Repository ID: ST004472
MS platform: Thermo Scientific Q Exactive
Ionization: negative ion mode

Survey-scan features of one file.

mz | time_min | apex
195.905 | 13.78 | 2.4e6
272.883 | 13.78 | 1.9e6
117.928 | 13.78 | 1.4e6
99.926 | 13.78 | 9.8e5
192.911 | 13.78 | 7.9e5
114.934 | 13.78 | 6.4e5
135.894 | 13.81 | 8.9e5
115.040 | 13.81 | 4.8e5
134.894 | 13.83 | 7.5e6
196.885 | 13.83 | 5.4e6
136.891 | 13.83 | 2.5e6
226.830 | 13.83 | 7.6e5
197.885 | 13.83 | 5.9e5
96.960 | 13.85 | 9.4e7
194.927 | 13.85 | 3.0e7
259.839 | 13.85 | 8.0e6
216.909 | 13.85 | 1.4e6
179.882 | 13.85 | 1.4e6
260.839 | 13.85 | 1.1e6
97.959 | 13.85 | 7.6e5
261.835 | 13.85 | 5.9e5
195.926 | 13.85 | 5.0e5
174.937 | 13.88 | 3.1e6
75.008 | 13.88 | 2.5e6
294.831 | 13.90 | 1.8e6
194.906 | 13.92 | 1.6e7
195.905 | 13.92 | 2.6e6
272.883 | 13.92 | 2.0e6
216.853 | 13.92 | 1.3e6
99.926 | 13.92 | 8.5e5
192.911 | 13.92 | 8.2e5
270.925 | 13.92 | 5.8e5
236.953 | 13.95 | 2.2e6
284.098 | 14.00 | 7.5e5
179.056 | 14.02 | 3.7e6
239.077 | 14.02 | 2.9e6
298.114 | 14.02 | 4.9e5
116.934 | 14.05 | 8.4e5
98.972 | 14.05 | 5.9e5
158.970 | 14.07 | 9.8e5
125.900 | 14.09 | 7.8e5
236.861 | 14.09 | 4.8e5
202.012 | 14.12 | 4.9e5
142.975 | 14.12 | 4.6e5
156.991 | 14.14 | 1.2e8
254.968 | 14.14 | 3.8e6
294.903 | 14.14 | 1.9e6
352.945 | 14.14 | 1.6e6
158.939 | 14.14 | 1.4e6
310.934 | 14.14 | 1.2e6
392.880 | 14.14 | 6.0e5
252.892 | 14.14 | 5.9e5
408.911 | 14.14 | 4.4e5
158.970 | 14.16 | 1.1e6
353.149 | 14.16 | 9.9e5
413.170 | 14.16 | 8.3e5
114.980 | 14.16 | 8.1e5
137.996 | 14.16 | 5.7e5
156.928 | 14.19 | 1.4e6
114.936 | 14.26 | 1.9e6
134.894 | 14.33 | 1.2e6
239.016 | 14.38 | 1.2e6
154.062 | 14.40 | 2.8e6
94.980 | 14.45 | 2.3e6
126.905 | 14.55 | 4.7e6
194.906 | 14.55 | 1.8e6
146.966 | 14.55 | 1.0e6
158.939 | 14.55 | 9.6e5
236.953 | 14.55 | 9.1e5
83.025 | 14.55 | 8.5e5
238.994 | 14.55 | 7.8e5
176.983 | 14.55 | 5.4e5
155.002 | 14.57 | 3.6e6
172.957 | 14.57 | 1.2e6
196.994 | 14.57 | 9.3e5
204.970 | 14.57 | 7.5e5
286.974 | 14.57 | 7.4e5
154.947 | 14.57 | 5.3e5
360.989 | 14.57 | 5.2e5
119.017 | 14.62 | 1.0e7
179.038 | 14.62 | 8.8e6
246.981 | 14.62 | 3.9e6
368.977 | 14.62 | 1.0e6
186.038 | 14.62 | 7.6e5
200.054 | 14.62 | 6.8e5
221.030 | 14.62 | 6.2e5
120.016 | 14.62 | 6.2e5
180.037 | 14.62 | 4.6e5
236.065 | 14.62 | 4.4e5
140.963 | 14.64 | 7.6e6
99.006 | 14.64 | 7.2e6
328.984 | 14.64 | 3.8e6
320.997 | 14.64 | 1.4e6
450.979 | 14.64 | 7.8e5
181.009 | 14.66 | 1.1e7
141.070 | 14.66 | 1.0e7
403.000 | 14.66 | 1.3e6
485.002 | 14.66 | 1.0e6
116.972 | 14.66 | 9.9e5
614.986 | 14.66 | 9.1e5
222.913 | 14.68 | 1.3e6
142.996 | 14.68 | 8.5e5
532.982 | 14.71 | 1.1e6
680.957 | 14.71 | 7.0e5
586.973 | 14.71 | 5.9e5
553.988 | 14.71 | 5.3e5
658.975 | 14.71 | 4.5e5
263.012 | 14.73 | 1.4e7
121.029 | 14.73 | 1.3e6
762.960 | 14.73 | 6.7e5
410.987 | 14.75 | 6.4e6
223.127 | 14.75 | 1.9e6
696.989 | 14.75 | 9.4e5
926.965 | 14.75 | 8.5e5
844.963 | 14.75 | 7.8e5
545.972 | 14.75 | 6.2e5
594.989 | 14.75 | 5.7e5
567.006 | 14.75 | 5.6e5
575.996 | 14.78 | 1.4e6
668.977 | 14.78 | 1.0e6
659.001 | 14.78 | 4.8e5
141.070 | 14.80 | 1.2e7
144.024 | 14.80 | 4.3e5
140.963 | 14.82 | 1.4e7
616.496 | 14.82 | 8.6e5
209.004 | 14.82 | 6.3e5
873.983 | 14.82 | 5.3e5
345.015 | 14.85 | 2.0e7
127.001 | 14.85 | 3.0e6
291.007 | 14.85 | 9.2e5
493.993 | 14.85 | 8.9e5
627.975 | 14.85 | 7.8e5
750.980 | 14.85 | 7.7e5
635.014 | 14.85 | 7.5e5
791.981 | 14.85 | 7.3e5
411.990 | 14.85 | 6.2e5
649.009 | 14.85 | 4.9e5
427.018 | 14.87 | 1.1e7
821.002 | 14.87 | 6.9e6
615.995 | 14.87 | 2.6e6
305.192 | 14.87 | 2.2e6
591.024 | 14.87 | 2.0e6
223.125 | 14.87 | 1.9e6
780.001 | 14.87 | 1.7e6
533.991 | 14.87 | 1.4e6
127.996 | 14.87 | 1.0e6
386.780 | 14.87 | 9.6e5
832.982 | 14.87 | 6.9e5
780.502 | 14.87 | 6.9e5
862.505 | 14.87 | 6.1e5
141.034 | 14.87 | 6.0e5
944.507 | 14.87 | 4.8e5
914.985 | 14.87 | 4.4e5
509.021 | 14.89 | 6.2e6
657.498 | 14.89 | 9.0e5
698.499 | 14.89 | 8.2e5
142.074 | 14.89 | 5.0e5
574.993 | 14.91 | 1.1e7
697.998 | 14.91 | 2.0e6
387.271 | 14.91 | 1.7e6
553.011 | 14.91 | 1.6e6
604.014 | 14.91 | 1.5e6
709.978 | 14.91 | 9.7e5
739.501 | 14.91 | 8.3e5
575.494 | 14.91 | 7.3e5
778.992 | 14.91 | 6.3e5
124.001 | 14.91 | 5.1e5
141.966 | 14.91 | 4.9e5
785.013 | 14.91 | 4.8e5
470.032 | 14.94 | 1.6e7
656.996 | 14.94 | 1.1e7
738.999 | 14.94 | 8.8e6
492.990 | 14.94 | 5.9e6
903.004 | 14.94 | 5.0e6
768.020 | 14.94 | 2.5e6
862.003 | 14.94 | 1.2e6
428.021 | 14.94 | 1.2e6
850.524 | 14.94 | 1.0e6
932.526 | 14.94 | 1.0e6
674.037 | 14.94 | 7.4e5
944.005 | 14.94 | 7.1e5
903.506 | 14.94 | 6.1e5
390.033 | 14.94 | 5.3e5
860.994 | 14.94 | 5.2e5
141.000 | 14.94 | 4.8e5
881.048 | 14.94 | 4.5e5
553.036 | 14.96 | 2.7e6
386.784 | 14.96 | 1.8e6
373.010 | 14.96 | 9.5e5
920.545 | 14.96 | 7.3e5
140.963 | 14.98 | 1.4e7
809.021 | 14.98 | 2.4e6
645.015 | 14.98 | 2.0e6
879.545 | 14.98 | 8.5e5
986.009 | 14.98 | 7.6e5
839.045 | 14.98 | 5.1e5
223.020 | 15.01 | 1.9e8
727.018 | 15.01 | 2.8e6
468.706 | 15.01 | 9.7e5
550.621 | 15.01 | 5.8e5
662.009 | 15.01 | 4.3e5
744.012 | 15.01 | 4.3e5
141.017 | 15.03 | 9.7e8
305.023 | 15.03 | 2.7e8
130.087 | 15.03 | 8.4e5
551.440 | 15.03 | 5.5e5
472.036 | 15.03 | 4.5e5
387.026 | 15.04 | 2.2e8
469.029 | 15.04 | 1.3e8
891.525 | 15.04 | 1.0e6
469.356 | 15.04 | 8.4e5
757.043 | 15.04 | 4.3e5
797.041 | 15.05 | 1.7e7
879.043 | 15.05 | 9.2e6
686.017 | 15.05 | 2.6e6
850.023 | 15.05 | 2.0e6
756.541 | 15.05 | 9.7e5
715.539 | 15.05 | 6.7e5
604.515 | 15.05 | 4.7e5
551.031 | 15.06 | 8.4e7
633.035 | 15.06 | 5.2e7
715.038 | 15.06 | 3.6e7
961.046 | 15.06 | 4.3e6
305.194 | 15.06 | 2.6e6
838.042 | 15.06 | 2.3e6
727.520 | 15.06 | 1.2e6
973.026 | 15.06 | 1.2e6
838.544 | 15.06 | 9.2e5
985.007 | 15.07 | 2.8e6
387.266 | 15.07 | 1.8e6
920.044 | 15.07 | 1.5e6
386.780 | 15.07 | 1.5e6
932.024 | 15.07 | 1.4e6
809.523 | 15.07 | 1.1e6
469.350 | 15.07 | 9.4e5
821.503 | 15.07 | 6.8e5
140.999 | 15.07 | 6.7e5
455.013 | 15.07 | 6.2e5
728.021 | 15.07 | 4.9e5
756.040 | 15.08 | 1.9e6
468.701 | 15.08 | 7.6e5
550.615 | 15.08 | 4.5e5
225.024 | 15.10 | 2.4e6
891.024 | 15.10 | 2.0e6
222.915 | 15.10 | 1.8e6
797.542 | 15.10 | 9.7e5
961.547 | 15.10 | 9.2e5
551.447 | 15.10 | 5.4e5
687.019 | 15.10 | 4.6e5
141.070 | 15.11 | 1.0e7
140.963 | 15.13 | 1.0e7
320.997 | 15.13 | 6.0e5
127.001 | 15.16 | 2.1e6
668.977 | 15.16 | 6.0e5
122.022 | 15.17 | 8.4e5
141.041 | 15.17 | 4.4e5
532.982 | 15.18 | 7.5e5
762.960 | 15.18 | 5.1e5
182.012 | 15.19 | 5.1e5
94.980 | 15.20 | 6.8e5
680.957 | 15.20 | 5.8e5
390.000 | 15.20 | 4.4e5
141.070 | 15.21 | 6.5e6
328.984 | 15.21 | 3.0e6
450.979 | 15.21 | 7.1e5
119.017 | 15.22 | 8.9e6
179.038 | 15.22 | 7.4e6
143.991 | 15.22 | 3.3e6
221.030 | 15.22 | 6.6e5
246.981 | 15.23 | 3.6e6
368.976 | 15.23 | 7.8e5
154.062 | 15.24 | 1.9e6
286.973 | 15.25 | 6.6e5
114.936 | 15.26 | 8.6e5
176.983 | 15.29 | 5.1e5
172.957 | 15.29 | 4.8e5
146.965 | 15.31 | 8.2e6
140.963 | 15.32 | 3.0e6
204.970 | 15.33 | 7.5e5
126.905 | 15.36 | 4.4e6
116.928 | 15.36 | 2.2e6
141.070 | 15.36 | 2.2e6
158.939 | 15.36 | 7.1e5
141.070 | 15.40 | 2.5e6
156.990 | 15.40 | 1.1e6
125.900 | 15.43 | 4.6e5
140.964 | 15.47 | 1.8e6
123.902 | 15.48 | 1.0e6
141.070 | 15.49 | 1.8e6
140.963 | 15.51 | 1.7e6
114.936 | 15.53 | 1.4e6
116.934 | 15.53 | 6.9e5
141.070 | 15.62 | 1.1e6
105.989 | 15.65 | 1.3e6
141.070 | 15.89 | 5.4e5
140.963 | 15.90 | 5.6e5
140.964 | 15.92 | 4.9e5
140.964 | 15.97 | 5.5e5
186.124 | 17.31 | 7.6e5
131.082 | 17.32 | 1.9e6
173.104 | 17.39 | 7.6e6
146.101 | 17.40 | 8.9e5
145.098 | 17.44 | 1.3e7
278.000 | 18.10 | 6.5e5
313.931 | 18.37 | 5.0e5
